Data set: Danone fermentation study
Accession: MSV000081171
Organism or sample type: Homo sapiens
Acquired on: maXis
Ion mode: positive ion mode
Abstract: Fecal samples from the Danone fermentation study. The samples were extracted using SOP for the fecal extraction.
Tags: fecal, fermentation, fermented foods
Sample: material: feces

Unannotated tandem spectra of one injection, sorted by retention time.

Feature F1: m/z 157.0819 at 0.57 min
{83.0469, 113};
{95.0417, 64};
{97.0660, 70};
{114.0547, 119};
{125.0024, 255};
{133.0188, 67};
{133.0535, 75};
{139.0555, 58};
{150.9677, 55};
{152.9964, 55};
{157.0818, 999}

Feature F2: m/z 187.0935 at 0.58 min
{95.0839, 73};
{99.0788, 82};
{111.0450, 79};
{121.0315, 87};
{141.0875, 242};
{146.0587, 82};
{163.0379, 90};
{165.0362, 90};
{166.0429, 76};
{168.1443, 105};
{169.0454, 82};
{169.0638, 99};
{180.9082, 108};
{187.0939, 999}

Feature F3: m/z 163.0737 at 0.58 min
{105.0112, 190};
{105.0315, 687};
{106.0298, 62};
{118.0464, 83};
{120.0229, 80};
{122.0586, 77};
{126.0253, 68};
{127.0716, 51};
{128.9559, 68};
{131.0496, 68};
{139.0345, 65};
{141.0064, 68};
{148.0393, 77};
{163.0749, 999}

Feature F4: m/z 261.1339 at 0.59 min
{105.0282, 480};
{154.0214, 539};
{169.0524, 500};
{170.0403, 420};
{171.1084, 480};
{174.0184, 340};
{202.0506, 380};
{219.0403, 400};
{221.0706, 460};
{221.1611, 560};
{228.0302, 480};
{242.1034, 500};
{246.0641, 999};
{251.0255, 759}

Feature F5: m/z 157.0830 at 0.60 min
{84.0424, 85};
{91.0524, 82};
{95.0517, 69};
{96.0525, 82};
{99.0426, 74};
{100.0732, 67};
{112.9765, 82};
{117.9621, 56};
{125.0032, 108};
{129.9770, 54};
{134.0427, 67};
{141.0872, 62};
{146.0452, 118};
{157.0813, 999}

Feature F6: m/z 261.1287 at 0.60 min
{101.0665, 59};
{123.0478, 46};
{152.0679, 48};
{167.0406, 40};
{202.0818, 38};
{214.0826, 34};
{219.1338, 42};
{229.9741, 38};
{233.9751, 57};
{237.0607, 40};
{243.0802, 48};
{250.0800, 51};
{250.8194, 40};
{261.1286, 999}

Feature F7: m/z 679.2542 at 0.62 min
{337.1036, 423};
{338.0877, 40};
{365.1358, 999};
{366.1398, 320};
{367.1418, 88}

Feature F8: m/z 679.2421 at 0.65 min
{337.1035, 529};
{338.1057, 101};
{339.1121, 77};
{365.1360, 999};
{366.1382, 146};
{520.5004, 65}

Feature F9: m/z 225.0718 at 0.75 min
{95.0832, 102};
{105.0319, 120};
{115.0132, 87};
{121.0285, 93};
{131.9702, 87};
{149.1300, 105};
{159.9674, 93};
{162.0065, 84};
{165.0514, 87};
{174.9790, 105};
{187.0380, 84};
{187.0975, 87};
{196.0551, 84};
{225.0732, 999}

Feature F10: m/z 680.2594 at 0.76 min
{337.1038, 614};
{338.1040, 114};
{365.1352, 999};
{366.1427, 211}

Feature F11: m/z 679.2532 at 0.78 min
{337.1037, 395};
{338.1075, 72};
{365.0770, 46};
{365.1365, 999};
{366.1344, 282}

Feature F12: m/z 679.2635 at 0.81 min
{337.1054, 594};
{338.1036, 91};
{365.1357, 999};
{366.1427, 179};
{367.1414, 61}

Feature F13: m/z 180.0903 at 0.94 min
{108.8803, 68};
{111.9663, 68};
{118.0465, 73};
{118.0585, 61};
{123.0719, 75};
{131.0835, 58};
{139.9575, 63};
{143.1050, 165};
{160.0607, 73};
{160.9722, 61};
{163.0888, 80};
{171.0854, 469};
{171.2109, 73};
{180.0908, 999}

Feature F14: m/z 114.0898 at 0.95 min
{90.9475, 60};
{91.9473, 27};
{95.0474, 23};
{95.0837, 22};
{96.0788, 45};
{97.0680, 19};
{97.9965, 18};
{100.9417, 23};
{105.0416, 27};
{114.0902, 999}

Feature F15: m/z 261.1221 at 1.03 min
{107.0825, 43};
{125.0979, 47};
{143.1041, 250};
{162.0869, 50};
{172.9595, 39};
{179.0015, 39};
{181.0452, 36};
{185.0798, 45};
{199.0677, 56};
{201.0109, 45};
{217.0850, 47};
{232.0521, 39};
{242.0209, 48};
{261.1254, 999}

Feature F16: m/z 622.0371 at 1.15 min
{166.9572, 567};
{264.9301, 545};
{306.9924, 590};
{311.1639, 772};
{344.9604, 567};
{357.0088, 567};
{366.1339, 704};
{393.9550, 999};
{398.9941, 590};
{433.9886, 545};
{447.9530, 727};
{452.8908, 567};
{540.0010, 840};
{602.0156, 658}

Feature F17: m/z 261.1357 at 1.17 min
{84.9656, 618};
{90.0540, 666};
{106.0727, 999};
{107.0865, 713};
{137.1288, 666};
{143.1070, 523};
{151.0785, 642};
{156.9952, 713};
{173.0143, 618};
{185.0258, 595};
{198.0650, 547};
{207.1362, 713};
{214.1054, 618};
{215.0547, 666}

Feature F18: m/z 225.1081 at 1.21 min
{105.0328, 62};
{140.0797, 67};
{151.0325, 67};
{157.0474, 62};
{158.0999, 70};
{159.9646, 89};
{162.1248, 75};
{176.9105, 72};
{177.0066, 97};
{181.0401, 70};
{183.1388, 70};
{184.8487, 70};
{187.9273, 72};
{225.1101, 999}

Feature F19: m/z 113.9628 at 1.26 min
{90.9485, 810};
{95.0518, 206};
{97.0647, 385};
{100.9361, 145};
{108.9559, 89};
{113.9625, 999}

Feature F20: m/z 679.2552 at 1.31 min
{337.1029, 460};
{338.1049, 137};
{365.1374, 999};
{366.1388, 252}

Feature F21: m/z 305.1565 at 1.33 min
{105.0375, 49};
{152.0406, 86};
{157.1511, 101};
{176.0694, 69};
{179.0174, 49};
{197.0840, 76};
{204.0712, 89};
{215.9402, 74};
{217.0169, 57};
{217.0535, 71};
{261.1244, 121};
{279.7924, 96};
{285.0515, 47};
{305.1575, 999}

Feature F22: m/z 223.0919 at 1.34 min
{146.1094, 39};
{159.9666, 46};
{162.9980, 35};
{163.0311, 55};
{166.1228, 55};
{183.9619, 55};
{184.0834, 66};
{186.0611, 77};
{192.0751, 70};
{196.1252, 33};
{207.9887, 63};
{211.0533, 111};
{212.0573, 68};
{223.0931, 999}

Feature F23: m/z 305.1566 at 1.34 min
{95.0867, 68};
{173.0069, 68};
{190.0525, 65};
{190.0872, 55};
{202.0886, 65};
{205.0389, 58};
{219.0685, 58};
{243.0742, 63};
{245.0491, 68};
{254.0636, 70};
{263.8982, 60};
{303.0516, 65};
{303.1548, 58};
{305.1598, 999}

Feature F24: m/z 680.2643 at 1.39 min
{337.1046, 582};
{338.1060, 124};
{365.1348, 999};
{366.1319, 166};
{367.1447, 45}

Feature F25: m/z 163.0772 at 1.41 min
{77.0241, 79};
{84.9636, 111};
{100.9895, 79};
{104.9655, 61};
{105.0323, 453};
{117.0529, 55};
{130.0495, 88};
{138.9974, 126};
{163.0744, 999}

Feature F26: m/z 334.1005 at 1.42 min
{149.0586, 999};
{150.0622, 265};
{334.0995, 83}

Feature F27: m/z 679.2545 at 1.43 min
{337.1058, 426};
{338.1104, 90};
{365.1344, 999};
{366.1372, 164};
{367.1373, 43}

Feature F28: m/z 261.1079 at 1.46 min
{83.0472, 121};
{105.0322, 57};
{115.0604, 76};
{137.0571, 50};
{143.0639, 55};
{149.0555, 62};
{161.1277, 50};
{192.9534, 55};
{209.0680, 57};
{219.1143, 78};
{221.0459, 57};
{237.0150, 64};
{257.0713, 55};
{261.1086, 999}

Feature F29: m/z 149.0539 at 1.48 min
{92.0565, 94};
{97.0043, 82};
{105.0321, 999};
{106.0357, 205};
{114.9624, 82};
{129.0467, 76};
{135.0475, 105};
{147.0128, 108}

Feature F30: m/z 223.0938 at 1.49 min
{90.9863, 42};
{105.0310, 93};
{141.9562, 32};
{149.0580, 53};
{160.9938, 32};
{166.0067, 27};
{168.0815, 27};
{172.9419, 46};
{175.9743, 31};
{190.9624, 40};
{199.0446, 27};
{200.0308, 29};
{207.0634, 27};
{223.0953, 999}

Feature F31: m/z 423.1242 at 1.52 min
{123.0404, 203};
{139.0365, 481};
{165.0566, 183};
{166.0954, 119};
{199.0832, 91};
{207.0642, 95};
{223.0940, 159};
{225.0496, 98};
{225.1096, 315};
{234.0927, 95};
{283.0309, 105};
{291.0843, 999};
{292.0856, 268};
{295.2021, 102}

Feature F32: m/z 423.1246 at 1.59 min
{123.0440, 315};
{124.0451, 112};
{139.0374, 967};
{147.0411, 105};
{165.0546, 220};
{207.0647, 93};
{223.0916, 457};
{224.1018, 95};
{273.0835, 85};
{279.0639, 93};
{287.9549, 85};
{291.0853, 999};
{292.0911, 227};
{334.0912, 88}

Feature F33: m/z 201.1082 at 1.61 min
{105.0333, 100};
{119.0016, 74};
{127.0767, 68};
{141.0889, 77};
{144.9645, 71};
{165.0912, 105};
{169.0492, 71};
{170.0831, 80};
{176.9820, 80};
{181.0418, 68};
{183.1012, 211};
{190.0239, 77};
{192.0568, 71};
{201.1102, 999}

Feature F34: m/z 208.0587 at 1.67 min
{92.0470, 64};
{105.0287, 154};
{134.0721, 75};
{144.0441, 136};
{147.0820, 66};
{148.0383, 123};
{162.0350, 200};
{162.0552, 999};
{178.0403, 68};
{178.9991, 134};
{184.9700, 64};
{190.0520, 411};
{204.0484, 75};
{208.0596, 238}

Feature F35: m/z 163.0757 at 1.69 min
{105.0312, 303};
{106.0361, 56};
{130.0490, 86};
{131.0503, 95};
{139.1382, 110};
{147.1004, 48};
{151.0150, 71};
{163.0771, 999}

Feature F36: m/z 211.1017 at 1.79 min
{77.0308, 41};
{105.0322, 353};
{135.0760, 47};
{149.0594, 999};
{150.0601, 119};
{161.0490, 41};
{179.0686, 49};
{190.0438, 53};
{192.1130, 53};
{194.1191, 44};
{195.0605, 50};
{200.0573, 55}

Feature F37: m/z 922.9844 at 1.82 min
{229.9225, 144};
{245.9347, 131};
{247.9320, 445};
{250.9124, 110};
{321.9309, 232};
{433.9466, 148};
{453.9506, 154};
{545.9568, 106};
{565.9649, 283};
{675.9807, 104};
{677.9750, 730};
{678.9785, 156};
{789.9914, 999};
{790.9907, 106}

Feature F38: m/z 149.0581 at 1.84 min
{93.0529, 24};
{105.0322, 308};
{129.0621, 36};
{130.0852, 14};
{131.9306, 23};
{135.0259, 21};
{149.0586, 999}

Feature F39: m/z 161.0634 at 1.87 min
{105.0324, 134};
{126.0174, 70};
{138.0465, 83};
{141.9620, 62};
{145.0180, 67};
{147.0480, 83};
{151.0647, 70};
{161.0634, 999}

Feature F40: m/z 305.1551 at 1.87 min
{105.0340, 14};
{131.0729, 9};
{137.0584, 136};
{138.0660, 15};
{139.0739, 11};
{149.0614, 10};
{193.0015, 11};
{220.9134, 11};
{233.0406, 10};
{246.0686, 10};
{265.0811, 12};
{286.0540, 10};
{303.0908, 14};
{305.1566, 999}

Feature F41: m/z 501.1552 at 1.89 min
{136.0625, 78};
{136.9289, 119};
{161.0226, 73};
{215.8599, 99};
{218.0865, 107};
{227.1276, 97};
{279.9919, 82};
{337.1036, 68};
{342.3458, 99};
{350.1284, 70};
{353.1824, 87};
{499.1353, 85};
{499.1784, 112};
{501.1572, 999}

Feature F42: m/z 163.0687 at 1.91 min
{97.0291, 115};
{105.0326, 550};
{106.0352, 60};
{122.0613, 68};
{130.9604, 47};
{151.0065, 55};
{151.0523, 78};
{151.0784, 65};
{163.0724, 999}

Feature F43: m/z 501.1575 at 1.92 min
{137.0590, 49};
{149.0609, 88};
{185.0809, 57};
{203.0603, 45};
{240.1591, 45};
{243.0937, 45};
{265.1040, 47};
{278.0658, 54};
{305.0732, 58};
{464.6887, 54};
{498.1636, 57};
{499.1558, 54};
{499.2299, 114};
{501.1592, 999}

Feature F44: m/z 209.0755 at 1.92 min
{105.0327, 408};
{140.1069, 78};
{149.0597, 999};
{151.0681, 95};
{159.0331, 109};
{162.0529, 65};
{166.0507, 102};
{167.1580, 71};
{181.0135, 88};
{183.0505, 109};
{183.1151, 88};
{184.9714, 71};
{193.1296, 85};
{196.9853, 71}

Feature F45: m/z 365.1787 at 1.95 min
{98.0577, 86};
{136.0732, 80};
{153.0761, 80};
{187.0722, 95};
{215.0208, 77};
{227.0469, 103};
{272.0897, 83};
{281.7607, 151};
{282.1335, 80};
{319.1207, 100};
{347.1073, 86};
{347.1680, 535};
{363.1559, 148};
{365.1779, 999}

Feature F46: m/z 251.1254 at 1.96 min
{91.0446, 69};
{105.0324, 81};
{162.0659, 79};
{163.1107, 60};
{167.0006, 76};
{170.0609, 84};
{173.1005, 67};
{176.0512, 60};
{181.0477, 93};
{209.9874, 76};
{217.0208, 60};
{218.0529, 153};
{232.0658, 76};
{251.1268, 999}

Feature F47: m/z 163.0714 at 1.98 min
{77.0399, 52};
{93.0175, 52};
{100.9764, 68};
{105.0312, 570};
{126.0448, 79};
{132.1472, 134};
{135.0444, 49};
{139.0549, 85};
{139.1086, 71};
{144.0433, 52};
{163.0754, 999}

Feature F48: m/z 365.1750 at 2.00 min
{149.0266, 108};
{177.0541, 101};
{217.0441, 105};
{233.0695, 105};
{243.0942, 169};
{272.0695, 98};
{277.1049, 163};
{319.1748, 105};
{347.1662, 393};
{348.1704, 114};
{362.4303, 111};
{363.0919, 111};
{363.1573, 114};
{365.1784, 999}

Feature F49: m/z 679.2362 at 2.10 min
{337.1062, 672};
{338.1045, 105};
{365.1363, 999};
{366.1414, 241};
{367.1468, 73}

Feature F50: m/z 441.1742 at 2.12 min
{128.1081, 100};
{140.0695, 96};
{233.0704, 202};
{237.1045, 100};
{243.0576, 115};
{250.0563, 115};
{291.1092, 187};
{326.0366, 106};
{331.1044, 106};
{334.1254, 96};
{381.0868, 106};
{439.1287, 180};
{439.2082, 137};
{441.1744, 999}

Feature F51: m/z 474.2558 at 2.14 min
{123.0450, 147};
{163.0734, 65};
{165.0535, 120};
{166.0854, 59};
{222.1117, 714};
{262.0190, 69};
{292.1902, 65};
{297.0672, 106};
{453.2290, 75};
{456.1662, 71};
{456.2404, 63};
{457.2431, 88};
{472.2188, 122};
{474.2588, 999}

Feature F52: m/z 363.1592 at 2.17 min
{149.0227, 86};
{163.0718, 123};
{164.0780, 108};
{165.0815, 73};
{192.0353, 54};
{211.0771, 56};
{226.0990, 61};
{243.1035, 77};
{305.1537, 69};
{346.1157, 65};
{351.0576, 61};
{355.0899, 56};
{361.1364, 125};
{363.1620, 999}

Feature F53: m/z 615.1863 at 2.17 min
{301.0693, 67};
{311.0234, 44};
{337.1058, 999};
{338.1131, 278};
{339.1172, 112};
{361.0512, 42};
{439.1830, 41};
{447.9700, 53};
{603.1892, 41}

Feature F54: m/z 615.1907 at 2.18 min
{251.1357, 69};
{289.0890, 88};
{301.0777, 181};
{315.0187, 67};
{337.1015, 999};
{338.1131, 309};
{340.1823, 63};
{362.1431, 59};
{394.0204, 61};
{398.0459, 63};
{401.1904, 67};
{403.1016, 67};
{459.1204, 78};
{613.2029, 67}

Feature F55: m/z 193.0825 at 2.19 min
{101.0583, 70};
{128.0501, 112};
{132.0414, 116};
{135.0827, 92};
{137.0486, 105};
{146.0301, 61};
{146.0590, 999};
{147.0644, 85};
{152.0798, 66};
{174.0549, 85};
{175.0606, 125};
{187.9021, 64};
{188.9262, 68};
{193.0817, 305}

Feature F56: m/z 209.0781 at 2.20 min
{104.0665, 102};
{105.0303, 393};
{125.9843, 64};
{131.0480, 91};
{147.0477, 72};
{149.0598, 404};
{150.0605, 61};
{153.0531, 75};
{167.1063, 86};
{177.0311, 86};
{186.0408, 102};
{189.1322, 141};
{193.1287, 105};
{209.0788, 999}

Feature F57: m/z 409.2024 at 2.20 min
{105.0699, 31};
{173.0674, 32};
{230.1414, 32};
{255.0741, 40};
{256.9363, 33};
{320.1060, 32};
{340.0695, 36};
{341.0745, 37};
{391.1941, 304};
{392.1940, 128};
{393.2013, 38};
{407.0703, 61};
{407.1889, 84};
{409.2031, 999}

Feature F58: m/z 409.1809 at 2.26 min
{137.0608, 176};
{144.0977, 176};
{173.0784, 201};
{175.0767, 214};
{176.9180, 201};
{195.1019, 195};
{209.0791, 251};
{250.0694, 408};
{268.0816, 377};
{276.3326, 201};
{303.0861, 182};
{364.2037, 214};
{391.2022, 365};
{407.1897, 999}

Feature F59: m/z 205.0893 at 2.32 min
{105.0318, 65};
{124.9935, 42};
{127.0352, 36};
{139.0527, 75};
{151.0457, 39};
{153.0179, 29};
{161.0624, 46};
{163.0000, 31};
{164.0722, 49};
{169.0848, 30};
{183.0791, 115};
{187.0988, 55};
{195.0469, 41};
{205.0911, 999}

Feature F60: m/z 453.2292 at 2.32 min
{91.1226, 33};
{193.0894, 47};
{233.0688, 43};
{253.0141, 39};
{261.0996, 34};
{277.1020, 44};
{345.2064, 40};
{348.1267, 46};
{391.1457, 45};
{409.1728, 60};
{410.1956, 35};
{435.2246, 189};
{451.2242, 88};
{453.2297, 999}
